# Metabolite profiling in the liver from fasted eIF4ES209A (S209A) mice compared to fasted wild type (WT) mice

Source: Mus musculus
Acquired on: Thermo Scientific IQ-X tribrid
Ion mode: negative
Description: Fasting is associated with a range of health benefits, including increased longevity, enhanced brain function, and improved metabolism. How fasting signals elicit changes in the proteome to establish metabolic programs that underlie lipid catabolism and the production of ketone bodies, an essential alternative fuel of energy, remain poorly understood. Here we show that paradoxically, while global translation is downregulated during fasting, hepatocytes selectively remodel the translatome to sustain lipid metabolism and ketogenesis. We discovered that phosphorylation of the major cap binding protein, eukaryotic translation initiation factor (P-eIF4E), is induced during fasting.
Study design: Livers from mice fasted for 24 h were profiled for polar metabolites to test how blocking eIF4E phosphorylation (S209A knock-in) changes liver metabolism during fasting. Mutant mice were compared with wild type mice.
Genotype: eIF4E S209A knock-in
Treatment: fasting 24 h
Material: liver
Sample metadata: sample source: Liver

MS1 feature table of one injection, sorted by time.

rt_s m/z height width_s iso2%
817 373.789 1.8e4 12 -
817 612.641 1.8e4 8 -
817 301.828 1.7e4 11 -
817 236.847 1.6e4 11 -
817 568.652 1.5e4 9 -
817 720.605 1.4e4 12 -
819 496.712 1.8e5 12 45
819 618.650 9.5e4 12 55
819 260.906 6.5e4 17 -
819 580.694 5.7e4 14 -
819 552.678 5.6e4 11 -
819 458.756 4.9e4 12 -
819 634.624 4.6e4 9 -
819 596.668 4.2e4 11 -
819 439.761 3.7e4 12 -
819 334.838 2.9e4 11 -
819 554.676 2.9e4 11 -
819 636.622 2.8e4 9 -
819 298.862 2.8e4 12 -
819 479.754 2.8e4 12 -
819 598.666 2.4e4 11 -
819 718.606 2.2e4 11 -
819 252.893 2.2e4 14 -
819 756.562 2.1e4 11 -
819 660.640 1.9e4 11 -
819 674.616 1.9e4 11 -
819 460.754 1.8e4 12 -
819 438.772 1.8e4 11 -
819 362.796 1.8e4 12 -
819 495.728 1.7e4 11 -
819 878.500 1.7e4 9 -
819 484.734 1.5e4 14 -
819 500.708 1.5e4 12 -
819 840.545 1.5e4 12 -
819 296.824 1.4e4 11 -
820 320.844 2.4e5 14 19
820 95.986 2.3e5 25 -
820 602.676 1.2e5 12 46
820 536.704 1.2e5 11 -
820 156.952 1.1e5 12 -
